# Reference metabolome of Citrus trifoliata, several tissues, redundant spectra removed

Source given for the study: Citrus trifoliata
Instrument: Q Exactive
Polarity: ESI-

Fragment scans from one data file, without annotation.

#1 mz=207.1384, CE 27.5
207.1383=82.42,192.1148=54.69,189.1279=4.20,177.0183=3.40,165.1273=3.80,149.0964=6.40,139.0755=4.70,137.0961=21.50,121.0646=5.30,109.0648=15.00,95.0489=3.90,69.0332=7.40,59.0123=3.80,57.0332=100.00

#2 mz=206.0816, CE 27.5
206.0816=48.19,165.0745=4.50,164.0708=100.00,147.0441=31.69,91.0541=11.10,72.0079=4.80,70.0285=11.40,58.0285=74.71

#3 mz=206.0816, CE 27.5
206.0817=35.40,165.0743=3.30,164.0708=100.00,147.0442=38.31,91.0540=13.10,72.0078=6.10,70.0285=13.70,58.0285=41.89

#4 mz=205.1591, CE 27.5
205.1590=100.00,189.1275=1.70,164.0704=0.50

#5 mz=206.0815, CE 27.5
206.0816=100.00,192.0421=2.60,191.0578=3.50,183.0166=37.99,177.0189=2.70,164.0706=3.00,152.0299=1.90,151.0265=52.39,121.0284=13.40,93.0332=1.90,61.9870=3.40,58.0285=2.30

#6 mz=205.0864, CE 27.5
205.0867=4.50,164.0705=3.10,161.0964=4.10,137.0190=3.20,136.0156=100.00,123.0076=3.50,111.0075=5.30,108.0205=22.60,95.0126=25.00,93.0334=4.00,72.9918=3.10

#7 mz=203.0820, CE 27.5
203.0820=46.61,186.0554=3.50,159.0918=14.29,142.0653=31.01,130.0654=3.70,117.0528=3.90,116.0494=100.00,74.0234=34.30,72.0079=20.50,71.0041=3.20

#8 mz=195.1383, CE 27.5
195.1383=76.51,179.1071=5.30,177.1274=9.10,165.1281=5.50,151.1119=5.40,149.0963=25.81,139.1117=10.20,137.0961=15.80,135.0805=4.40,123.0804=25.39,109.0649=6.40,83.0489=47.80,75.0074=7.40,57.0332=100.00

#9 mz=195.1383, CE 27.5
195.1383=100.00,180.0424=0.70,179.1069=4.80,167.1433=6.80,160.8411=18.51,138.0678=0.80,135.1167=0.60,125.0962=0.60,111.0806=3.40,109.0647=4.30

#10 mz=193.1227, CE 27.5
193.1226=33.79,137.0962=31.01,135.0805=27.71,123.0805=10.80,121.0646=3.80,109.0647=23.30,69.0332=7.30,57.0332=100.00

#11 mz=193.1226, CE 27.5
193.1227=60.40,137.0961=38.79,135.0805=37.99,123.0805=9.80,121.0647=3.60,109.0647=33.01,69.0332=6.40,57.0332=100.00

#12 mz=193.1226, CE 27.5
193.1228=37.99,137.0963=32.59,135.0806=28.00,123.0806=11.60,121.0650=3.60,109.0648=26.29,69.0333=6.80,57.0332=100.00

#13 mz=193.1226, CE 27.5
193.1226=41.70,137.0961=35.69,135.0805=30.91,123.0803=12.40,121.0645=3.50,109.0647=27.49,69.0332=6.80,57.0332=100.00

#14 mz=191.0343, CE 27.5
191.0350=8.10,176.0107=5.30,147.0442=6.30,122.0316=3.20,121.0284=100.00,111.0077=10.30,93.0333=4.40,87.0075=6.70,85.0282=14.40

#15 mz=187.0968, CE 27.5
187.0967=43.90,145.0859=4.90,126.0995=3.30,125.0961=100.00,123.0804=6.30,97.0646=10.90,59.0125=5.20,57.0332=3.20

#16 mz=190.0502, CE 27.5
190.0501=5.50,176.0299=4.50,175.0266=100.00,147.0318=3.60,85.0282=3.80

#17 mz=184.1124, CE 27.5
184.1124=100.00,162.0507=2.60,161.0473=51.90,130.0609=2.90,129.0573=71.00

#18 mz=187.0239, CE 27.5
143.0340=21.11,125.0959=3.10,111.0076=100.00,99.0439=9.90,99.0076=5.30,97.0283=3.90,73.0281=55.81,67.0176=26.20,65.0019=4.30

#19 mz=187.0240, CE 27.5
143.0340=20.10,125.0961=3.50,111.0076=100.00,99.0440=10.50,99.0076=4.50,97.0282=4.10,73.0282=56.69,67.0176=27.91,65.0019=3.60

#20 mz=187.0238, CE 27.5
143.0340=20.40,112.0107=3.20,111.0076=100.00,99.0439=10.60,99.0076=3.70,97.0284=4.30,73.0281=60.99,67.0176=30.10,65.0019=3.90

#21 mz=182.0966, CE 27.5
182.0966=100.00,180.0811=6.10,167.0689=3.40,166.0653=73.78,142.0652=2.90

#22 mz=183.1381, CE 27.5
183.1382=100.00,168.0056=2.60,165.0544=0.50,165.0180=0.60,156.0558=1.30,152.9821=1.00,143.0478=0.80,139.0754=0.70,124.0397=0.70,124.0156=0.70,123.0440=0.80,121.0647=0.60,113.0228=0.60,112.0395=0.50,111.0442=0.60,111.0077=1.00,89.0136=0.50,83.0488=0.50,83.0128=0.50,59.0124=0.60,57.0331=0.80

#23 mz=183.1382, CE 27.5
183.1382=100.00,168.0060=0.80,156.0557=0.60,152.9820=0.50,124.0156=0.50

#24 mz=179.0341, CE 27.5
179.0342=16.60,161.0446=12.00,151.0025=3.50,136.0476=4.30,135.0441=100.00,134.0363=6.50,117.0183=3.10,107.0489=3.50,99.0075=4.70,87.0075=18.70,85.0282=3.50,71.0125=5.30,59.0125=3.40

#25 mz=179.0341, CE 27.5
179.0342=16.30,161.0447=6.10,136.0476=4.50,135.0441=100.00,134.0364=12.30,109.0286=7.80,108.0207=3.40,107.0492=5.20,99.0075=3.30,87.0075=12.00,85.0282=3.70,71.0126=3.30

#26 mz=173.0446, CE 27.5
173.0446=71.00,155.0339=7.40,142.9975=6.80,137.0233=6.90,128.0706=5.70,124.9868=3.30,112.9869=4.30,111.0440=19.49,111.0076=13.50,109.0283=3.10,100.0754=3.10,99.0439=4.30,99.0076=7.30,94.0366=3.10,93.0333=100.00,85.0282=8.10,83.0489=7.00,81.0332=4.00,73.0281=12.60,71.0125=25.20,69.0332=5.10,67.0176=19.10,59.0125=4.30,57.0332=4.00

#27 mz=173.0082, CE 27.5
173.0083=4.90,154.9977=11.90,129.0184=3.60,111.0076=100.00,101.0231=3.70,99.0076=3.30,93.0333=10.00,85.0282=17.70,83.0125=5.00,72.9918=5.20,67.0176=5.70

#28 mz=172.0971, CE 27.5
172.0970=12.50,131.0897=3.30,130.0863=100.00,93.0333=8.50

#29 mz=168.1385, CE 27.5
168.1382=7.40,125.0232=5.60,58.0285=100.00

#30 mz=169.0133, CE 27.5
169.0133=29.59,136.9871=7.10,97.0283=100.00,65.0019=67.82

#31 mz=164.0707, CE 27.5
164.0708=63.09,148.0477=6.20,147.0442=100.00,121.0286=4.60,72.0078=43.70,59.0125=5.20

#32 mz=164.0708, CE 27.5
164.0709=45.09,150.0312=3.80,148.0480=4.70,147.0442=100.00,121.0286=5.40,120.0523=5.00,119.0492=3.30,93.0334=3.50,72.0078=37.30,71.0125=3.60

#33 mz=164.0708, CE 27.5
164.0708=48.29,148.0476=4.60,147.0442=100.00,72.0077=37.99

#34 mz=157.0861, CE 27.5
157.0860=60.99,139.0754=3.70,130.0400=7.70,112.0838=3.60,111.0804=100.00,65.0132=4.20,57.0332=4.40

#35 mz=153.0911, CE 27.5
153.0911=34.40,139.0710=4.10,138.0676=100.00,137.9946=7.30,136.0520=6.70,135.0804=5.90,125.0232=4.70,123.0802=7.30,122.0359=3.10,111.0440=6.90,109.9998=12.70,109.0650=10.90,109.0283=49.29,108.0206=4.90,97.0285=8.50,95.0491=6.90,69.0333=3.70

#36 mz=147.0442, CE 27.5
147.0440=100.00,142.8727=7.80,121.0399=17.60,120.0554=10.40,120.0434=10.00,120.0195=19.10,119.0493=75.78,106.0399=16.70,105.0445=17.40,92.0494=15.80,85.9304=7.40,85.0281=10.20,73.0636=7.20,71.0125=11.30,68.9080=7.80,65.9971=13.50,65.0131=39.21,59.0124=11.80,50.0021=8.60

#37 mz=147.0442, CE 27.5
147.0440=100.00,142.8727=7.80,121.0399=17.60,120.0554=10.40,120.0434=10.00,120.0195=19.10,119.0493=75.78,106.0399=16.70,105.0445=17.40,92.0494=15.80,85.9304=7.40,85.0281=10.20,73.0636=7.20,71.0125=11.30,68.9080=7.80,65.9971=13.50,65.0131=39.21,59.0124=11.80,50.0021=8.60

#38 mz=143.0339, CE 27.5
143.0340=6.00,111.0076=22.20,73.0282=100.00,70.0933=4.00,67.0176=17.50

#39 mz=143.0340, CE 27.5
143.0340=6.30,111.0075=17.30,73.0281=100.00,67.0175=14.90,58.0045=3.20

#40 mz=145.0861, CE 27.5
145.0861=41.60,119.0240=5.70,118.0399=12.00,118.0289=4.20,100.0835=5.30,99.0803=100.00,65.0132=4.00

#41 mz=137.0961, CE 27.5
137.0962=89.31,122.0684=6.30,121.0647=100.00,108.0204=7.90,95.0855=6.40,94.0368=3.90,93.0333=83.20,81.0334=4.80

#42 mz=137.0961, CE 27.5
137.0960=18.51,121.0647=17.10,109.0285=6.10,108.0207=6.00,94.0365=5.90,93.0333=100.00

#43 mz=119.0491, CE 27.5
119.0491=100.00,109.0611=0.60,93.0332=4.00,91.0540=1.30

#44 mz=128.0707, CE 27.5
128.0706=100.00,111.0069=3.20,101.0236=5.00,87.0077=3.80,85.0643=2.70,85.0283=55.18,83.0489=3.60,83.0124=2.50,82.0287=3.30,79.9559=2.40,73.0282=4.40,72.9918=6.50,71.0125=6.60,69.9359=2.30,68.9967=5.90,67.0176=27.59,59.0124=3.40,58.0284=6.80,57.0332=20.70,55.0175=7.50,51.9234=2.00

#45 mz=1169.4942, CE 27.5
1169.4940=18.10,482.2608=7.50,481.2570=100.00,253.2169=37.99,245.0427=74.32,227.0322=4.00,171.0054=17.20,152.9948=58.89,96.9682=4.10

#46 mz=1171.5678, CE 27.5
496.2058=9.80,495.2024=100.00,435.1794=3.60,415.1459=4.70,409.2015=3.60,397.1345=10.00,391.1919=3.50,381.2067=12.00,277.2169=4.10,267.1754=9.80,251.1435=4.20,187.1120=6.70

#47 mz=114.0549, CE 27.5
114.0549=100.00,112.0391=0.80,86.0235=1.60,71.0125=1.60,66.0336=2.90

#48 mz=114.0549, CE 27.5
114.0549=100.00,79.3083=1.40,78.5496=1.60,78.1274=1.40,71.2835=1.70,71.2800=2.10,71.0125=11.90,66.0335=1.40,55.7776=1.20,54.0880=1.50

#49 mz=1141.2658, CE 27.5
490.1072=9.60,489.1035=100.00,286.0434=3.30,285.0400=58.89,284.0324=60.99,257.0452=3.70,256.0346=3.90,255.0296=45.70,241.1441=3.10,229.0501=6.50,227.0344=21.30

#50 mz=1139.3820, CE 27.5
610.1489=8.80,609.1454=100.00,301.0346=24.69,300.0273=60.30,271.0246=32.30,255.0296=15.30,243.0296=5.10,178.9977=3.40,151.0027=6.20

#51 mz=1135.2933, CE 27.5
948.2633=4.60,947.2609=30.49,903.2710=16.89,783.2136=12.00,723.1923=9.40,577.1556=29.71,559.1454=7.00,270.0486=4.70,269.0453=100.00,268.0375=26.90,149.0233=3.90,119.0491=8.00,117.0334=4.50,111.0076=6.80
